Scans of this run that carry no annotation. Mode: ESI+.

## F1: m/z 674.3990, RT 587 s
BIG PEAKS, 30-100% at m/z 89.066 133.088 155.182 175.098 180.115 229.135 245.221 315.208 353.222 373.268 399.183 491.082 494.336 519.251 593.072 607.199 618.017 657.468.

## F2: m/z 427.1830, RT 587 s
BIG PEAKS, 30-100% at m/z 114.126 123.124 139.085 180.904 195.960 209.095 210.080 210.099 223.085 249.217 255.086 257.171 299.004 323.160 381.226 385.753 399.189 409.279.

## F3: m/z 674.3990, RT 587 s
BIG PEAKS, 30-100% at m/z 166.909 259.163 310.753 349.311 415.264 423.255 434.184 437.817 450.249 469.919 516.915 588.015 592.445 611.321 629.246 631.879 646.403 647.427.

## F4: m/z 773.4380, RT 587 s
SMALL PEAKS, 0-5% at m/z 133.090 288.974 403.698 404.827 444.201 471.254 510.186 527.252 683.351 686.041 697.927 732.990 733.030 737.257 743.147.
MID-SIZE PEAKS, 5-30% at m/z 373.205 634.650.
BIG PEAKS, 30-100% at m/z 773.442.

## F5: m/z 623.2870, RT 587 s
BIG PEAKS, 30-100% at m/z 131.966 151.035 184.983 226.113 293.141 294.942 310.872 328.181 341.884 371.159 441.281 451.125 495.762 497.213 498.232 541.959 578.780 593.680.

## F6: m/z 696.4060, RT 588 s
MID-SIZE PEAKS, 5-30% at m/z 90.062 161.029 315.171 422.105 433.125 512.250 557.689 609.168.
BIG PEAKS, 30-100% at m/z 89.070 134.095 245.077 493.199 584.255 593.199 614.934 655.394 686.785 696.406.

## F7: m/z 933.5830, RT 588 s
SMALL PEAKS, 0-5% at m/z 322.153 404.096 595.476 669.370 707.029 716.874 746.297 779.890 782.004 830.980 852.953 880.625 893.016 913.742 925.010.
BIG PEAKS, 30-100% at m/z 933.580.

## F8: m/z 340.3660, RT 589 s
MID-SIZE PEAKS, 5-30% at m/z 113.094 193.087 197.001 211.872 300.224.
BIG PEAKS, 30-100% at m/z 97.031 143.090 157.016 174.132 213.052 223.116 228.102 252.092 254.113 257.059 282.319 301.073 322.267.

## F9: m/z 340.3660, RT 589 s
MID-SIZE PEAKS, 5-30% at m/z 121.106 160.132 200.148 245.112 252.100 257.185 268.029 281.063 283.047 284.328 300.229 332.139.
BIG PEAKS, 30-100% at m/z 130.155 206.024 282.055 282.227 300.239 301.078.

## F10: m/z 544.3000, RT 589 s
MID-SIZE PEAKS, 5-30% at m/z 123.937 149.114 161.127 208.001 297.093 306.167 317.155 351.190 371.148 376.187 456.394 462.798 478.273 503.018 504.247.
BIG PEAKS, 30-100% at m/z 499.313 503.264 532.318.

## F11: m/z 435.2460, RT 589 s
MID-SIZE PEAKS, 5-30% at m/z 132.062 177.108 185.047 261.160 262.889 280.923 297.100 319.185 326.690 373.313 388.300 418.272.
BIG PEAKS, 30-100% at m/z 199.041 377.235 378.234 388.285 395.208 417.264.

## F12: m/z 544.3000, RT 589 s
BIG PEAKS, 30-100% at m/z 102.064 246.928 248.115 262.157 279.135 287.084 305.098 305.190 312.367 315.362 327.144 368.974 440.656 468.943 483.268 485.250 504.238 505.014.

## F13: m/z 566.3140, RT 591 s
MID-SIZE PEAKS, 5-30% at m/z 102.070 117.089 149.100 260.132 277.222 315.119 321.112 324.978 383.256 441.811 451.543 468.179 485.262 489.298 538.416 544.066 548.286.
BIG PEAKS, 30-100% at m/z 259.124.

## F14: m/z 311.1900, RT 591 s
MID-SIZE PEAKS, 5-30% at m/z 185.044 208.174 252.099.
BIG PEAKS, 30-100% at m/z 144.082 171.991 176.156 185.121 191.037 210.134 238.094 251.067 252.959 270.275 271.249 279.119 280.113 294.143 294.156.

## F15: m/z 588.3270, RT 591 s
BIG PEAKS, 30-100% at m/z 124.081 236.135 268.218 272.890 301.073 312.301 330.286 409.239 414.886 417.247 441.807 452.028 552.407 558.380 562.429 566.412 569.306 570.411.

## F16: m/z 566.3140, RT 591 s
BIG PEAKS, 30-100% at m/z 112.111 225.158 231.210 259.109 259.127 261.134 265.124 297.008 315.211 340.869 389.219 431.084 433.950 485.045 510.004 525.029 525.263 539.670.

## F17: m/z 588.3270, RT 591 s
BIG PEAKS, 30-100% at m/z 102.066 133.086 151.074 165.093 192.111 265.139 306.101 306.213 306.818 408.312 409.178 429.113 489.114 502.965 529.301 538.177 545.225 548.293.

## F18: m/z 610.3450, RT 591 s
MID-SIZE PEAKS, 5-30% at m/z 133.081 263.129 278.899 281.177 304.151 371.154 423.866 483.081 524.181 525.536 530.354 569.010 569.300 570.972 585.841 586.872.
BIG PEAKS, 30-100% at m/z 370.222 610.349.

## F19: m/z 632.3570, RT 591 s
BIG PEAKS, 30-100% at m/z 225.897 259.091 277.156 311.220 319.262 339.034 358.315 384.225 430.295 471.763 520.485 526.243 590.217 590.873 598.330 603.866 606.259 623.284.

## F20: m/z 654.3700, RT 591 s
MID-SIZE PEAKS, 5-30% at m/z 144.077 155.096 301.070 371.160 377.226 386.377 493.253 521.139 559.282 566.937 594.387.
BIG PEAKS, 30-100% at m/z 117.086 165.092 284.106 347.183 507.607 573.290 590.364.

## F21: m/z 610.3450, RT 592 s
MID-SIZE PEAKS, 5-30% at m/z 112.116 266.997 277.077 292.246 311.185 319.194 335.187 355.069 417.030 438.035 469.342 527.759 536.366 570.357 593.241.
BIG PEAKS, 30-100% at m/z 102.068 303.144 610.348.

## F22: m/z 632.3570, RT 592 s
MID-SIZE PEAKS, 5-30% at m/z 507.060.
BIG PEAKS, 30-100% at m/z 129.022 133.085 235.074 238.030 250.981 252.180 261.195 295.048 305.186 355.228 390.939 398.216 407.335 432.306 574.025 615.352 619.039.

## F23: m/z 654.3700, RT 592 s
BIG PEAKS, 30-100% at m/z 89.069 189.013 219.070 271.213 305.194 331.953 347.183 377.102 419.721 454.126 462.978 531.238 548.191 549.283 565.729 567.075 588.664 636.061.

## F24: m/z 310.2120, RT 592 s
BIG PEAKS, 30-100% at m/z 91.021 97.072 103.057 123.042 148.130 149.059 159.116 163.110 163.148 184.133 225.151 227.934 229.159 279.121 279.133 293.187 294.128 294.138.

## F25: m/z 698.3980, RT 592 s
MID-SIZE PEAKS, 5-30% at m/z 341.205 369.142 431.118 445.169 561.233 622.418 657.400 681.217.
BIG PEAKS, 30-100% at m/z 91.075 391.186 392.210 443.094 443.448 512.974 586.308 594.202 642.168 657.027.

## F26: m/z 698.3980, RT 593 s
BIG PEAKS, 30-100% at m/z 89.058 107.089 272.104 322.198 359.221 391.182 442.324 477.246 505.306 564.867 577.846 588.328 588.789 627.356 638.326 672.022 680.416 683.940.

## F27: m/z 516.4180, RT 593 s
SMALL PEAKS, 0-5% at m/z 283.839 400.303.
MID-SIZE PEAKS, 5-30% at m/z 499.418 499.435 499.459.
BIG PEAKS, 30-100% at m/z 498.432.

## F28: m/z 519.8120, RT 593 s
BIG PEAKS, 30-100% at m/z 117.099 162.905 217.092 261.046 266.094 299.716 304.286 309.115 357.245 383.270 395.179 401.251 410.247 439.139 441.268 453.345 479.262 498.290.

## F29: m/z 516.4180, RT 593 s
MID-SIZE PEAKS, 5-30% at m/z 499.435.
BIG PEAKS, 30-100% at m/z 498.431.

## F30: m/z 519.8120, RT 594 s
BIG PEAKS, 30-100% at m/z 101.063 133.097 197.192 203.035 300.805 301.090 319.147 325.119 353.205 377.111 385.167 401.247 438.207 446.279 479.263 480.242 501.435 502.336.

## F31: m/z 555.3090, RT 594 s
BIG PEAKS, 30-100% at m/z 89.060 133.068 177.115 267.122 278.868 301.076 321.138 327.163 347.118 351.159 432.956 436.402 450.417 453.204 455.224 497.238 526.172 538.432.

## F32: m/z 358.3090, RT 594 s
MID-SIZE PEAKS, 5-30% at m/z 95.084 107.084 108.091 109.102 129.068 144.081 187.148 202.159 225.069 272.955 340.315.
BIG PEAKS, 30-100% at m/z 105.070 121.104 123.079 188.108 259.117 277.198 317.215.

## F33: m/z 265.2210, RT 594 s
BIG PEAKS, 30-100% at m/z 81.074 91.058 97.073 97.099 107.080 109.069 121.102 125.044 135.081 139.043 143.952 154.007 197.869 208.083 208.108 210.180 223.976 247.191.

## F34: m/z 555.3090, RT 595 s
MID-SIZE PEAKS, 5-30% at m/z 101.001 103.068 177.127 256.121 297.135 310.301 405.337 439.247 469.346 497.298 513.792 538.269.
BIG PEAKS, 30-100% at m/z 255.196 469.014 474.284 538.450 540.117 545.011.

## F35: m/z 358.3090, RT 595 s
MID-SIZE PEAKS, 5-30% at m/z 103.026 116.046 152.055 229.117 257.187 286.268 317.209.
BIG PEAKS, 30-100% at m/z 131.087 177.127 235.005 239.132 244.880 253.117 302.150 309.147 317.194 318.203 319.204.

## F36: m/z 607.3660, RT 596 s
BIG PEAKS, 30-100% at m/z 120.065 153.104 155.098 332.161 346.180 367.201 371.173 431.214 433.285 465.312 509.216 525.956 529.814 547.415 556.344 562.299 566.328 594.236.

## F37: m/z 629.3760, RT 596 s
BIG PEAKS, 30-100% at m/z 138.104 145.094 197.194 245.111 253.132 276.207 317.151 323.247 399.176 441.207 479.297 496.375 519.396 547.629 593.422 601.429 609.147 613.396.

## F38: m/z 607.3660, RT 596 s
BIG PEAKS, 30-100% at m/z 113.116 197.024 244.104 249.037 251.122 301.092 309.926 327.288 329.955 371.870 381.074 408.249 464.098 512.078 515.673 523.830 567.177 573.238.

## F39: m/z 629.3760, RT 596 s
BIG PEAKS, 30-100% at m/z 117.095 153.101 217.122 231.101 350.175 365.163 388.966 425.049 436.286 443.316 447.776 455.136 471.313 479.785 545.335 589.432 601.292 607.345.

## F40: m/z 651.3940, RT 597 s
BIG PEAKS, 30-100% at m/z 98.059 193.083 244.156 401.127 443.211 451.665 458.925 464.769 478.333 546.000 552.389 569.968 577.816 590.380 593.284 633.326 634.087 634.342.

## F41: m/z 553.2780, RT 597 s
MID-SIZE PEAKS, 5-30% at m/z 177.121 193.106 203.106 237.113 238.125 239.129 266.217 279.720 285.013 332.865 409.761 457.803 471.956 472.807 472.984 519.842.
BIG PEAKS, 30-100% at m/z 138.065 238.115.

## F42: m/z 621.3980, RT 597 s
MID-SIZE PEAKS, 5-30% at m/z 190.110 203.146 300.257 322.241 460.282 476.036 517.101 539.920 575.495 586.360 604.470.
BIG PEAKS, 30-100% at m/z 157.124 177.118 292.172 302.730 355.265 562.384 581.387.

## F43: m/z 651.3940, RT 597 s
MID-SIZE PEAKS, 5-30% at m/z 115.079 295.213 328.802 353.207 364.801 404.252 409.039 417.039 420.259 460.728 494.245 501.074 518.711 551.308 564.221 577.384 609.734.
BIG PEAKS, 30-100% at m/z 651.401.

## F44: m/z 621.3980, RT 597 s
BIG PEAKS, 30-100% at m/z 167.119 185.125 195.172 274.034 277.225 303.234 339.166 394.910 399.037 417.255 418.216 448.323 481.795 499.077 519.300 540.763 557.275 581.306.

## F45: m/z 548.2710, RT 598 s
MID-SIZE PEAKS, 5-30% at m/z 149.131 176.114 235.139 253.119 268.217 407.098 407.238 465.309 466.207 502.194.
BIG PEAKS, 30-100% at m/z 192.113 335.276 371.846 380.078 393.194 403.195 433.320 449.354.

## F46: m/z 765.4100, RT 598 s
MID-SIZE PEAKS, 5-30% at m/z 273.183 284.167 311.164 389.237 403.250 465.215 484.915 493.044 509.112 575.328 602.112 609.765 666.440 680.920 703.340 748.248 756.980.
BIG PEAKS, 30-100% at m/z 765.403.

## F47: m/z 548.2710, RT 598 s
BIG PEAKS, 30-100% at m/z 218.158 233.083 265.194 287.111 321.140 321.767 339.166 356.281 357.208 367.789 375.192 379.263 408.216 410.208 451.053 488.818 507.348 514.436.

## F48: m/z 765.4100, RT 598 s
SMALL PEAKS, 0-5% at m/z 105.069 235.169 287.111 287.157 359.222 439.937 461.019 568.402 641.946 676.225 692.139 706.954 725.305.
MID-SIZE PEAKS, 5-30% at m/z 571.335 607.393 637.893 649.293.
BIG PEAKS, 30-100% at m/z 765.419.

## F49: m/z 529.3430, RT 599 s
SMALL PEAKS, 0-5% at m/z 149.065 199.057 366.148 490.229.
MID-SIZE PEAKS, 5-30% at m/z 210.089 211.092 325.326 365.138 365.181 391.361 391.377 392.369 392.388 404.981 475.528.
BIG PEAKS, 30-100% at m/z 206.046 324.320 324.334.

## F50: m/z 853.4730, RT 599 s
SMALL PEAKS, 0-5% at m/z 361.717 487.052 491.065 601.077 610.720 620.364 679.858 683.009 699.967 755.148 772.223 780.797 792.078 807.967 821.824 834.191.
MID-SIZE PEAKS, 5-30% at m/z 804.484.
BIG PEAKS, 30-100% at m/z 853.469.

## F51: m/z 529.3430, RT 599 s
SMALL PEAKS, 0-5% at m/z 160.994 188.048 288.165 369.392 407.165 489.296.
MID-SIZE PEAKS, 5-30% at m/z 325.324 325.333 365.138 366.156 369.376 392.375 406.177 446.261.
BIG PEAKS, 30-100% at m/z 206.046 324.329 365.155 391.365.

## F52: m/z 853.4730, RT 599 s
SMALL PEAKS, 0-5% at m/z 457.134 515.231 545.644 551.380 560.299 586.960 598.890 642.016 644.978 729.967 771.121 772.251 813.433 817.389 821.349 837.456.
MID-SIZE PEAKS, 5-30% at m/z 746.888.
BIG PEAKS, 30-100% at m/z 853.470.

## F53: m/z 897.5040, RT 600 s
SMALL PEAKS, 0-5% at m/z 382.172 472.898 550.393 578.208 775.276 804.116 818.686 833.458 836.421 841.447 857.248 858.178 881.360 885.921.
MID-SIZE PEAKS, 5-30% at m/z 503.098 561.385 813.276.
BIG PEAKS, 30-100% at m/z 897.496.

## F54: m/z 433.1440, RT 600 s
BIG PEAKS, 30-100% at m/z 115.974 150.044 195.106 219.165 245.075 260.206 303.975 310.847 313.275 341.273 346.942 351.184 371.082 373.274 375.251 387.247 393.222 399.215.

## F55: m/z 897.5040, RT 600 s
SMALL PEAKS, 0-5% at m/z 435.219 487.959 497.102 514.089 566.083 570.275 671.840 708.876 757.348 765.392 797.456 810.309 816.013 861.521.
MID-SIZE PEAKS, 5-30% at m/z 571.343 780.317 829.141.
BIG PEAKS, 30-100% at m/z 897.495.

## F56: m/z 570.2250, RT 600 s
SMALL PEAKS, 0-5% at m/z 89.065 133.081 221.143 361.280.
MID-SIZE PEAKS, 5-30% at m/z 228.205.
BIG PEAKS, 30-100% at m/z 227.201.

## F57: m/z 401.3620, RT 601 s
MID-SIZE PEAKS, 5-30% at m/z 238.236 320.313.
BIG PEAKS, 30-100% at m/z 237.234 319.312.

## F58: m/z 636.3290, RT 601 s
SMALL PEAKS, 0-5% at m/z 135.087 179.122 191.101 195.167 259.993 289.182 321.227 343.241 423.411 427.154 476.078 520.609 562.796 614.345 620.409.
MID-SIZE PEAKS, 5-30% at m/z 155.085 557.211.
BIG PEAKS, 30-100% at m/z 636.337.

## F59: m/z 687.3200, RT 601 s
MID-SIZE PEAKS, 5-30% at m/z 151.067 267.167 339.164 367.243 372.166 475.710 523.772 554.341 581.999 601.171 609.114 614.340 621.092 670.455.
BIG PEAKS, 30-100% at m/z 371.155 371.166 372.156 687.321.

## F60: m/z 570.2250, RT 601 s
SMALL PEAKS, 0-5% at m/z 89.064 133.085 133.093 228.193.
MID-SIZE PEAKS, 5-30% at m/z 228.208.
BIG PEAKS, 30-100% at m/z 227.201.

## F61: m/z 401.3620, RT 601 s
SMALL PEAKS, 0-5% at m/z 320.323.
MID-SIZE PEAKS, 5-30% at m/z 238.234 320.310.
BIG PEAKS, 30-100% at m/z 237.234 319.312.

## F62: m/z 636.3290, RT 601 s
MID-SIZE PEAKS, 5-30% at m/z 107.965 231.062 505.058.
BIG PEAKS, 30-100% at m/z 105.073 115.080 267.143 319.199 371.172 407.216 469.142 472.948 514.308 518.769 551.267 583.919 608.465 620.204 625.347.

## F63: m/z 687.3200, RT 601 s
MID-SIZE PEAKS, 5-30% at m/z 273.144 339.151 339.168 340.144 341.357 351.113 355.194 386.164 391.186 424.490 487.081 540.098 603.306 603.994 647.394 647.423 658.340.
BIG PEAKS, 30-100% at m/z 371.161.

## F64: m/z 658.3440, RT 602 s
SMALL PEAKS, 0-5% at m/z 133.084 177.123 221.138 403.318 457.151 574.257 616.917 617.392 642.486.
MID-SIZE PEAKS, 5-30% at m/z 228.203 359.284.
BIG PEAKS, 30-100% at m/z 227.203.

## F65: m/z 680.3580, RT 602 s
BIG PEAKS, 30-100% at m/z 177.110 203.131 268.183 367.241 373.162 393.194 401.243 403.247 424.690 468.243 523.318 537.188 557.688 598.951 621.242 637.362 651.255 662.295.

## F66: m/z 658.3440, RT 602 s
SMALL PEAKS, 0-5% at m/z 228.214 359.283 641.438.
MID-SIZE PEAKS, 5-30% at m/z 133.085 228.200 658.353.
BIG PEAKS, 30-100% at m/z 227.202.

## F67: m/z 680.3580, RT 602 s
BIG PEAKS, 30-100% at m/z 124.079 209.227 252.141 330.013 333.173 371.151 399.658 409.229 494.701 500.368 559.081 593.395 598.963 599.297 621.979 639.346 641.036 661.007.

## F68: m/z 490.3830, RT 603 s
MID-SIZE PEAKS, 5-30% at m/z 91.055 179.088 187.111 270.186 366.145 368.173 369.138 450.267.
BIG PEAKS, 30-100% at m/z 112.998 321.250 367.146 368.154 371.162 408.327 409.253 429.344 450.240 467.025.

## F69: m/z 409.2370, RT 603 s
BIG PEAKS, 30-100% at m/z 123.080 132.090 133.083 137.058 145.107 179.110 194.113 195.094 197.065 215.019 255.173 255.840 323.188 328.370 335.207 339.243 369.178 391.197.

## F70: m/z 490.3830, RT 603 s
MID-SIZE PEAKS, 5-30% at m/z 80.947 135.116 142.948 227.218 353.111 367.806 371.160 451.240 473.338 473.368.
BIG PEAKS, 30-100% at m/z 306.779 349.725 367.149 408.217 408.312 409.209 409.326 459.130.

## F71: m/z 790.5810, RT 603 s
MID-SIZE PEAKS, 5-30% at m/z 117.093 133.084 175.134 221.149 228.207 233.171 233.178 271.238 271.313 309.208 359.285 443.208 574.280 711.967 783.391 785.548.
BIG PEAKS, 30-100% at m/z 227.200 790.573.

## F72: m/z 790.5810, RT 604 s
SMALL PEAKS, 0-5% at m/z 292.224 394.173 686.500.
MID-SIZE PEAKS, 5-30% at m/z 89.061 133.086 175.135 228.205 228.214 291.222 353.222 547.335 675.004 680.497 703.783 773.547 774.529.
BIG PEAKS, 30-100% at m/z 227.199 443.205.

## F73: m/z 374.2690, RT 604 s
MID-SIZE PEAKS, 5-30% at m/z 111.083 123.118 135.114 157.100 171.120 177.010 195.062 205.103 220.147 311.254 314.089 334.235.
BIG PEAKS, 30-100% at m/z 118.009 139.079 177.162 333.240 333.258 334.251.

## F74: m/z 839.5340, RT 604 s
SMALL PEAKS, 0-5% at m/z 140.066 467.089 468.173 499.878 546.775 586.091 628.148 677.542 757.272 757.938 758.951 775.813 799.279 804.421 810.502 813.729 822.578.
BIG PEAKS, 30-100% at m/z 839.535.

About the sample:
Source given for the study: cover crops
Preparation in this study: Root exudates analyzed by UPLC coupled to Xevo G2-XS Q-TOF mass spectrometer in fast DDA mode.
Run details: material: root exudate
Dataset: CoverCrop RootExudates LCMS/MS DDA
Keywords: cover crops
